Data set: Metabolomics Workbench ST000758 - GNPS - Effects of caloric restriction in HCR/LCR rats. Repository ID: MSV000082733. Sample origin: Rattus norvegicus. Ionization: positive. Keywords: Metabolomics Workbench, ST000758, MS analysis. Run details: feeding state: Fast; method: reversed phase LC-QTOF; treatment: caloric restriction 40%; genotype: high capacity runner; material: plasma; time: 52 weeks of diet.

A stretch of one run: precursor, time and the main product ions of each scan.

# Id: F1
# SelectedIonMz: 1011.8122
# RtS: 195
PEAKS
667.518|100.0
1011.810|98.1
727.535|13.0
685.525|4.4
951.781|3.8
309.211|3.7
653.508|3.5
635.490|2.8
383.247|2.2
327.220|2.0

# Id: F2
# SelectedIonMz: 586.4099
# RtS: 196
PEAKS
569.381|100.0
302.306|45.5
119.085|27.1
435.319|11.7
273.255|7.9
569.456|5.7
289.255|5.3
466.235|5.2
484.254|4.0
569.323|3.8

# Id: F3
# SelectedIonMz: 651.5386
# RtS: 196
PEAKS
651.536|100.0
367.283|80.4
399.286|17.7
535.319|17.6
399.303|14.2
634.365|12.8
627.540|10.2
595.511|9.9
633.425|7.7
307.179|7.1

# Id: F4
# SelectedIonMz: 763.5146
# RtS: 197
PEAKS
763.517|100.0
653.500|16.9
727.535|15.7
383.248|13.4
419.223|12.4
309.212|11.3
635.483|10.1
327.220|6.5
401.261|6.4
479.317|3.3

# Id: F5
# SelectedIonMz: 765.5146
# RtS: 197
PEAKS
705.468|100.0
499.228|17.6
729.548|16.4
707.500|15.5
421.361|15.3
727.541|12.5
309.209|11.9
383.252|11.4
421.225|11.3
655.493|11.2

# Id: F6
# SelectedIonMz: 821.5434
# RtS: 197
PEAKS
821.555|100.0
804.510|25.8
618.316|24.5
562.246|9.8
730.447|8.6
803.555|8.0
748.446|7.1
562.266|6.6
674.363|6.6
506.193|5.5

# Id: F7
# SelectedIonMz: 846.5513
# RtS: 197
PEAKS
846.554|100.0
829.348|44.1
184.073|11.9
828.526|9.0
551.233|7.7
279.121|5.2
828.567|3.2
792.520|2.6
646.397|2.4
810.525|2.2

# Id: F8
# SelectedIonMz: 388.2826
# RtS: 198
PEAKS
371.317|100.0
259.134|78.8
388.287|70.4
129.055|49.9
315.198|29.2
121.065|24.5
165.095|13.8
111.044|11.7
241.182|10.8
327.195|10.1

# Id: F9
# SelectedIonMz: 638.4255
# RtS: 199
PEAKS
638.427|100.0
59.062|17.2
621.312|6.9
582.263|5.3
582.235|1.7
294.200|1.5
184.074|1.3
581.242|1.1
506.373|1.0
165.032|1.0

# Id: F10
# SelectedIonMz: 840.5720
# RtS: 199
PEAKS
840.570|100.0
822.562|66.0
804.547|55.0
184.073|20.8
714.469|3.8
674.438|2.0
712.493|1.8

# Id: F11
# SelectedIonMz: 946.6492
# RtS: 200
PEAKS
602.358|100.0
946.647|12.1
367.291|3.2
928.551|2.4

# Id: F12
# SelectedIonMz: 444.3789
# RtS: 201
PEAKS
444.379|100.0
324.230|51.8
59.063|45.7
310.216|24.5
342.233|23.1
384.252|19.4
323.226|16.3
409.307|8.4
343.262|7.7
427.310|3.2

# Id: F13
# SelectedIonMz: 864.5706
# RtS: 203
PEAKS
864.575|100.0
846.568|36.4
828.556|28.4
184.072|11.9
805.523|2.5
805.466|2.3
847.512|2.2
819.531|1.8
653.460|1.6
736.490|1.3

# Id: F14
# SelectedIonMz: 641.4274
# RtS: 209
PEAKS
219.174|100.0
641.420|60.0
383.331|6.8
624.412|5.2
624.381|3.5
414.981|2.8
147.077|2.2

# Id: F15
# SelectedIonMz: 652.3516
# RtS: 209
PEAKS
652.346|100.0
88.113|23.7
635.293|6.1
319.240|2.9
530.020|1.9

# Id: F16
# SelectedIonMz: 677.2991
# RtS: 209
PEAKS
617.167|100.0
617.185|97.6
184.067|4.6

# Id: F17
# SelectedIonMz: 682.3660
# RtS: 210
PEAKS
531.269|100.0
637.336|83.1
665.350|82.2
665.327|76.8
637.307|53.2
609.252|36.7
581.288|23.9
397.197|22.2
133.064|21.4
292.214|12.7

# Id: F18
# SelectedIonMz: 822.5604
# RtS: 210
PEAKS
822.556|100.0
804.553|84.5
184.072|21.7
786.538|16.5
432.259|8.3
415.212|5.3
415.196|3.3

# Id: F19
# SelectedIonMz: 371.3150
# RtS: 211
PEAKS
312.296|100.0
129.054|79.3
259.192|38.2
111.047|29.7
147.063|29.1
354.351|25.5
311.296|23.9
354.256|21.2
241.182|19.3
88.114|18.9

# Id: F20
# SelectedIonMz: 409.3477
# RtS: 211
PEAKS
149.023|100.0
392.288|65.6
150.026|48.9
409.352|33.2
167.034|18.2
168.036|8.9
280.165|8.6
71.088|3.5
57.072|2.7
349.243|2.7

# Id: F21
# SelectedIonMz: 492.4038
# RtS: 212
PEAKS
102.129|100.0
475.300|61.5
492.407|49.3
363.170|43.2
307.107|24.7
419.233|20.5
251.047|14.4
372.261|6.8
432.266|4.9
269.155|3.8

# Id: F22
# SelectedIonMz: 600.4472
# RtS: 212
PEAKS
600.449|100.0
177.091|25.2
541.323|8.7
415.252|8.6
415.231|3.8
583.399|3.4
133.085|1.3
69.047|1.2

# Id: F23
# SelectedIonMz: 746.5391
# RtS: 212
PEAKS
746.536|100.0
728.520|31.1
177.090|11.2
184.073|8.9
413.266|7.7
655.316|2.7
654.310|2.4
356.290|2.1
729.336|2.0
729.385|1.8

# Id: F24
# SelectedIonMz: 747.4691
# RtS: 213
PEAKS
618.320|100.0
747.472|66.1
729.529|65.4
562.259|44.8
674.385|40.6
506.192|39.8
730.441|23.2
276.097|16.7
177.090|14.8
438.204|14.3

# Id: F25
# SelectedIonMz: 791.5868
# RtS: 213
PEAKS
773.554|100.0
184.073|66.4
185.077|10.3
691.473|7.3
401.193|4.5
662.313|2.4

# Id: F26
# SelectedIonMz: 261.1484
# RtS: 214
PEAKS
98.977|100.0
99.980|54.6
140.001|52.1
141.005|35.2
201.044|35.0
201.064|31.5
158.996|31.1
159.032|26.5
160.029|25.0
141.042|20.5

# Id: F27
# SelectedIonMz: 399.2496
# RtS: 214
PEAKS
399.247|100.0
299.166|28.3
338.967|26.5
381.319|20.6
199.072|19.5
256.962|9.2
356.982|6.6
101.096|5.3
318.994|4.7
173.095|4.6

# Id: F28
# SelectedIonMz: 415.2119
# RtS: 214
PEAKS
415.208|100.0
333.170|20.4
351.186|14.4
119.087|12.0
303.090|9.3
295.194|7.9
369.193|6.5
163.023|4.9
352.188|4.1
397.356|3.9

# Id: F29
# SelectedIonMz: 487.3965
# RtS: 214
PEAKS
487.393|100.0
469.385|23.1
97.074|9.2
297.035|4.6
59.063|1.0

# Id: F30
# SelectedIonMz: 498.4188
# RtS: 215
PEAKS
463.378|100.0
445.365|47.8
498.416|12.6
177.091|12.3
403.355|10.3
399.360|9.7
427.355|7.7
417.366|4.9
167.071|3.3
372.978|3.3

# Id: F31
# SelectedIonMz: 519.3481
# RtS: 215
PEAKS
519.347|100.0
413.255|21.4
323.225|13.1
129.106|8.3
339.248|6.7
457.275|2.0
414.994|1.9
400.291|1.8

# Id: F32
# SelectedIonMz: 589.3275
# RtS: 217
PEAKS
589.325|100.0
59.063|12.8
383.329|4.1
572.283|3.1
529.377|1.1
381.331|0.6
119.083|0.5

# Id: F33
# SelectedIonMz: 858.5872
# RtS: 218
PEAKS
858.583|100.0
840.574|28.7
184.073|13.6
822.564|9.2
740.490|3.5
804.552|1.6
662.436|1.0

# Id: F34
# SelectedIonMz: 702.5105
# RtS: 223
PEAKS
702.513|100.0
391.287|14.9
177.092|14.3
312.328|7.9
369.353|7.8
685.316|6.4
149.022|4.7
184.073|4.3
667.509|3.7
355.067|3.7

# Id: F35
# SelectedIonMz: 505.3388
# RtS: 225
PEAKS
505.336|100.0
59.063|29.0
408.381|3.8
119.087|3.1

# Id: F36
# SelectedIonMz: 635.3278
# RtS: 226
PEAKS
635.324|100.0
523.199|23.1
579.257|17.6
467.143|13.4
219.176|7.8
227.182|5.0
163.113|4.9
369.350|4.1
228.198|3.6
478.322|3.1

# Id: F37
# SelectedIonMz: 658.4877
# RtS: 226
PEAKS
658.488|100.0
177.091|19.5
459.253|6.2
623.446|3.8
133.065|3.2
369.348|2.8
369.358|1.3
598.229|1.2
279.099|1.1
383.341|1.0

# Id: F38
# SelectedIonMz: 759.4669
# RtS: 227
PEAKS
759.464|100.0
219.173|34.3
524.273|29.5
686.387|10.9
306.109|10.3
217.156|9.2
742.440|8.1
630.328|7.1
184.070|6.1
401.198|6.0

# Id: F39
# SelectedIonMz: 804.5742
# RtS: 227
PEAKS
804.567|100.0
414.267|25.5
413.265|18.0
786.559|9.2
772.539|7.1
754.539|6.8
184.073|6.1
177.089|3.3
744.408|1.5
591.340|1.3

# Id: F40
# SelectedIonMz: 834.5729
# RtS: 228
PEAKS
817.547|100.0
834.573|35.0
761.484|15.0
632.334|9.5
576.272|8.4
688.396|6.6
660.399|5.5
716.462|3.3
772.525|3.3
336.191|2.9

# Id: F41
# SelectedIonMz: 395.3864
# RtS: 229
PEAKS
395.386|100.0
378.342|33.3
59.064|28.5
195.122|9.6
165.163|8.8
152.030|8.5
335.356|8.4
151.027|5.6
95.088|4.5
125.134|2.6

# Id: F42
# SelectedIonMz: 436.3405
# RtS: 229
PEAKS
436.346|100.0
391.289|77.1
149.023|47.9
401.349|23.6
419.317|16.1
391.261|11.6
167.033|11.5
419.375|10.7
383.235|10.2
418.367|8.0

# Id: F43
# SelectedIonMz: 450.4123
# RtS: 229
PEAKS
347.315|100.0
59.062|62.9
450.416|55.3
433.393|42.7
151.098|21.5
89.061|18.0
60.066|8.3
133.085|5.9
433.310|4.9
329.301|4.3

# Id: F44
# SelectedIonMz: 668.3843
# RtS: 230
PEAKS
651.355|100.0
668.390|22.2
353.190|10.4
595.292|8.4
595.265|3.0
165.032|2.4

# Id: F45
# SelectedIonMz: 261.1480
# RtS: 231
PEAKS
98.976|100.0
201.098|69.9
160.027|62.4
99.978|58.2
141.003|49.8
158.997|48.0
160.000|43.7
140.006|42.4
116.992|38.8
177.009|23.9

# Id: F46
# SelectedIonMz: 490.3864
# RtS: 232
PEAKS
490.386|100.0
100.114|75.6
473.149|23.4
223.134|15.6
371.246|8.1
124.995|4.7
55.061|4.1
83.085|3.8
318.108|2.5

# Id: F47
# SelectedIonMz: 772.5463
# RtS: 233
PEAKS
754.536|100.0
772.547|72.7
184.073|25.9

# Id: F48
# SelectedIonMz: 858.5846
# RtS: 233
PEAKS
858.583|100.0
840.570|25.0
184.073|10.1
822.561|4.3
740.487|1.2
714.465|0.6
662.444|0.6
804.544|0.6
622.403|0.5

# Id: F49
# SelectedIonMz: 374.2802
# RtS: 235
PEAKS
374.276|100.0
357.313|32.2
357.236|32.1
265.251|9.2
357.119|7.1
325.313|6.8
88.110|5.3
81.068|3.4

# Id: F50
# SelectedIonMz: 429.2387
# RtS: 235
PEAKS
429.242|100.0
383.332|10.6
165.092|7.0
355.240|6.8
369.201|3.5
394.377|2.4
355.216|1.7
59.063|1.4
184.075|0.8
71.086|0.5

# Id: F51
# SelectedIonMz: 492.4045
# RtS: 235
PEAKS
102.129|100.0
475.298|61.6
492.406|53.3
363.170|38.1
307.114|20.0
419.232|14.7
251.041|6.1
419.256|5.9
60.084|4.4
251.057|2.5

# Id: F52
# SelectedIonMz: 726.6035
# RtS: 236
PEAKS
391.287|100.0
149.023|34.3
709.465|15.1
279.163|13.5
167.034|12.4
261.153|9.2
398.297|6.3
369.341|6.1
391.339|3.7
219.170|3.7

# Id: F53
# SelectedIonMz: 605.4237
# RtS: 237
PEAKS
605.415|100.0
370.354|32.1
369.351|24.4
588.432|5.3
587.406|4.4
237.073|3.6
215.126|2.9
237.111|1.4
367.364|1.0
161.131|0.8

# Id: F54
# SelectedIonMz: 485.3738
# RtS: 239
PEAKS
425.386|100.0
59.062|46.5
443.357|34.0
468.409|28.0
450.389|27.4
412.267|26.3
365.280|18.5
356.200|18.3
190.995|17.9
260.984|15.7

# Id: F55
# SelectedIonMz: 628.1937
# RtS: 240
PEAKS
371.101|100.0
355.070|88.0
628.195|63.4
445.119|28.6
223.065|21.2
281.052|16.5
341.020|14.5
429.086|13.3
266.999|10.8
593.156|7.1

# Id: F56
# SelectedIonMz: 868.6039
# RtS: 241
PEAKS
868.603|100.0
850.590|79.3
832.583|59.1
184.073|19.2
742.498|4.4
685.478|3.4
740.523|3.1
809.473|2.6

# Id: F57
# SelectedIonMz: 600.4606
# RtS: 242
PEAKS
583.408|100.0
369.354|96.3
467.374|35.6
411.308|20.8
327.182|18.0
383.329|17.6
367.337|12.5
415.255|12.4
119.085|10.0
371.354|7.5

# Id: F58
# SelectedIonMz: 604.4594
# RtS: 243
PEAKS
369.351|100.0
604.458|20.9
587.425|6.5
383.365|6.2
383.328|4.1
587.444|3.1
161.132|3.1
257.225|3.0
368.179|2.4
287.276|2.3

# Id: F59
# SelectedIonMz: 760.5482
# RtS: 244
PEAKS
742.537|100.0
760.550|81.8
184.073|26.8

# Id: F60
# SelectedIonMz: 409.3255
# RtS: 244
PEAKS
149.023|100.0
392.288|66.6
150.027|48.1
167.035|14.1
168.037|8.4
280.162|8.1
279.159|7.7
262.153|4.5
71.087|3.4
391.281|3.1

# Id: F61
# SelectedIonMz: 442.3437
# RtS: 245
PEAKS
442.341|100.0
303.291|17.7
369.251|14.2
415.788|13.0
184.074|11.3
88.114|6.9
425.396|6.1
425.323|6.1
407.386|5.0
102.126|3.0

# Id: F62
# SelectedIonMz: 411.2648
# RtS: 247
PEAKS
411.266|100.0
355.206|72.8
175.015|50.2
231.078|36.5
150.028|7.3
394.300|5.6
149.024|4.9
125.137|4.2
351.260|4.1
69.073|4.0

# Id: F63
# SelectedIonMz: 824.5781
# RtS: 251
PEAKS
824.576|100.0
806.565|61.1
184.073|16.6
674.440|2.4

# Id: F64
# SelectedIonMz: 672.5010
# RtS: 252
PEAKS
672.502|100.0
177.092|20.8
369.350|15.4
637.471|7.8
655.399|5.9
670.345|4.0
655.322|2.6
547.036|2.4
475.029|2.2
313.292|1.8

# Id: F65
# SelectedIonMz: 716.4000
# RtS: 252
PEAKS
699.371|100.0
716.400|86.4
565.300|34.6
119.085|17.7
391.286|16.7
431.224|11.5
326.335|9.8
563.293|7.4
699.512|5.8
369.353|5.4

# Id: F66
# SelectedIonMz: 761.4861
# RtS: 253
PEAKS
761.483|100.0
219.174|78.5
744.455|10.1
179.107|4.5
688.395|3.6
743.538|2.5
203.142|1.8

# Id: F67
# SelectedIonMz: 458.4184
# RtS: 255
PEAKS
329.174|100.0
385.239|78.3
88.113|65.5
441.304|59.0
458.421|38.5
398.295|29.9
273.112|25.6
217.051|16.5
221.154|15.2
165.093|12.2

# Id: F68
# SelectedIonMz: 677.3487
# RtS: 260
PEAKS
677.343|100.0
617.175|14.0
59.063|6.0
617.204|4.8
659.468|4.0
675.167|1.8
309.102|1.6
383.330|1.4
59.071|1.3

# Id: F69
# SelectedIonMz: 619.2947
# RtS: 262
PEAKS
619.293|100.0
589.279|18.2
369.353|11.0
370.357|8.9
398.379|6.4
589.301|5.2
117.013|5.1
563.225|4.0
601.468|3.1
368.337|2.5

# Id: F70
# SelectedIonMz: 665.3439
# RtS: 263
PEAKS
237.157|100.0
119.086|73.1
665.334|67.2
413.259|58.9
612.441|43.0
184.067|31.4
281.089|29.1
133.063|26.7
369.347|22.3
605.403|14.3

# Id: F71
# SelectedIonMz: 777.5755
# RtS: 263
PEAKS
759.563|100.0
777.573|54.5
184.074|15.1
185.077|5.6
757.556|4.2
186.078|3.9
758.559|2.6

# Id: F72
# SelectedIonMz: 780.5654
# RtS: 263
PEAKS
780.571|100.0
597.506|20.7
721.502|15.5
184.073|5.6
762.553|1.6
579.496|1.2
390.334|0.9
573.494|0.8

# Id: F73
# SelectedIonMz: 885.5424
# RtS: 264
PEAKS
625.523|100.0
184.073|45.1
867.561|33.1
798.549|31.8
702.463|23.8
832.567|19.5
826.498|6.5
478.335|4.9
341.315|4.2

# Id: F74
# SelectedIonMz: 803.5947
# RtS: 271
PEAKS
803.586|100.0
785.578|81.5
413.267|34.7
184.074|11.2
370.350|3.8
185.077|3.1
369.357|2.5
768.553|2.3
186.078|2.3
783.566|2.2

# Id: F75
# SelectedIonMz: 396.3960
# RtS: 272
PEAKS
59.063|100.0
396.396|35.6
149.023|22.2
338.344|22.0
379.215|7.6
249.076|4.3
101.059|3.4
321.315|2.6
261.149|2.1

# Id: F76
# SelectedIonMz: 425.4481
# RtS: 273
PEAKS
88.113|100.0
425.448|11.1
219.140|9.5
369.238|4.7
88.078|4.6
163.076|2.0

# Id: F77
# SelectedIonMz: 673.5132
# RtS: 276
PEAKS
673.523|100.0
184.074|36.3
336.330|11.2
336.138|7.5
370.361|5.9
369.343|5.9
335.219|5.6
655.416|5.2
338.343|3.8
335.142|3.7

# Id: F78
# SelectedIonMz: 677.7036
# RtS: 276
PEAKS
339.346|100.0
340.350|57.6
338.342|55.7
322.319|9.0
321.316|6.5
323.322|6.3
304.310|5.2
303.306|2.9

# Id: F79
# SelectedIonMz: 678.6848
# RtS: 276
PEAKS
340.351|100.0
678.688|91.0
339.345|90.2
338.343|40.0
341.353|34.2
341.095|15.2
323.322|7.8
322.320|7.7
304.298|5.4
324.319|4.3

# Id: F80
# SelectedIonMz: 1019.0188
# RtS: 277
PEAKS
681.684|100.0
344.351|95.4
1019.013|21.5
343.348|3.3

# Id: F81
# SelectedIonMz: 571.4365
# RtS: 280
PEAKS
369.349|100.0
413.270|35.8
372.239|19.8
383.334|18.1
569.642|9.8
423.208|8.4
234.196|8.4
371.230|7.9
133.088|6.7
383.350|6.0

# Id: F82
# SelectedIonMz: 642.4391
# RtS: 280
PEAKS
625.409|100.0
642.439|63.4
625.321|31.3
505.354|30.0
369.353|24.9
385.297|19.0
119.085|16.6
487.341|8.4
509.189|7.9
239.236|7.6

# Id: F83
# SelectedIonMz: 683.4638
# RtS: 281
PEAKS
683.465|100.0
623.317|90.6
622.312|21.1
567.252|10.6
511.195|10.0
566.249|9.0
510.195|8.8
59.064|5.9
336.172|5.4
280.115|5.2

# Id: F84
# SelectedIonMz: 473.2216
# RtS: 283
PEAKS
417.159|100.0
473.221|53.8
361.191|15.7
361.095|9.1
147.020|8.3
417.256|6.9
305.127|5.0
305.035|4.3
147.116|4.1
165.030|3.7

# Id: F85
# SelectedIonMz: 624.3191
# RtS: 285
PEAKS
624.319|100.0
512.194|16.2
568.256|13.0
511.192|10.2
369.350|6.5
455.128|3.4
456.127|3.3
567.253|2.9
223.053|2.1
337.183|1.9

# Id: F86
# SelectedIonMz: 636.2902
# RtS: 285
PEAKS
621.317|100.0
621.300|89.5
219.169|25.0
203.181|12.0
184.067|5.7

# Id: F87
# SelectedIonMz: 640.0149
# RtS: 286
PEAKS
623.315|100.0
622.312|45.9
511.191|26.1
510.188|25.9
567.253|23.3
566.250|16.1
454.125|7.9
509.183|7.1
455.128|6.1
336.180|5.6

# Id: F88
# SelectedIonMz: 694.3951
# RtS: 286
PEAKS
694.396|100.0
579.531|31.7
74.099|13.3
621.306|13.1
509.185|2.3
622.316|2.2
407.258|1.5
641.527|1.1
339.272|1.1
692.165|0.8

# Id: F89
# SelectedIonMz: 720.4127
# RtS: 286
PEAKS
720.413|100.0
621.303|9.1
100.111|8.1
184.072|7.0
618.373|3.8
702.567|3.3
185.075|2.2
678.276|2.2
660.277|1.8
660.376|1.4

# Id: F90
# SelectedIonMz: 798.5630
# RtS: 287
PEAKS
780.550|100.0
798.561|62.6
184.073|26.3

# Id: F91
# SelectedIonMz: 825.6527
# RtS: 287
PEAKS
807.570|100.0
184.073|28.0
185.076|2.5

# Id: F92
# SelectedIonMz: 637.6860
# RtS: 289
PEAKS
621.309|100.0
509.185|36.7
565.247|28.3
453.123|11.1
335.177|8.1
279.115|6.6
223.052|5.6
271.205|4.6

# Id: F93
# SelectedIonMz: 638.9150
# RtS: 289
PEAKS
621.307|100.0
622.312|90.2
509.183|69.4
565.246|47.2
510.187|27.9
566.250|25.0
453.122|23.3
335.177|16.8
279.114|15.2
223.051|14.9

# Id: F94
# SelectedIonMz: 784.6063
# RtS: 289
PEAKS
184.072|100.0
766.566|94.2
369.351|26.9
383.331|25.0
367.337|10.4
767.541|8.3
724.275|6.9
749.533|6.6
622.309|2.8

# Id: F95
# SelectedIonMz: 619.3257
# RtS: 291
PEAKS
384.337|100.0
383.339|88.8
369.348|61.8
368.344|56.8
542.428|52.8
370.351|41.2
602.486|37.1
398.384|35.2
386.352|24.8
559.318|23.8

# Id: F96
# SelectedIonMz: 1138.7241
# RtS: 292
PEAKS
621.310|100.0
638.336|54.3
1138.720|18.8
565.248|5.7
509.185|3.3

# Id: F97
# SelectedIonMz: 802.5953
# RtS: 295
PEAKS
784.584|100.0
802.592|56.9
184.073|18.9
369.352|6.0

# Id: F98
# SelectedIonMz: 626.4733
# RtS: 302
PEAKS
369.351|100.0
367.336|33.3
591.445|10.8
385.335|7.0
223.096|6.9
433.398|5.9
608.442|5.6
383.325|5.0
247.241|4.4
609.450|4.4

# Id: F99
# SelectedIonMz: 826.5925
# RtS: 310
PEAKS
808.582|100.0
826.589|63.9
184.073|17.3
767.506|2.8
643.516|2.1

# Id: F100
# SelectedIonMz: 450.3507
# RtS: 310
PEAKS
450.346|100.0
59.063|50.3
433.336|38.9
317.182|22.9
149.023|19.6
420.268|19.0
427.369|18.0
333.170|16.9
334.175|14.0
60.067|13.1
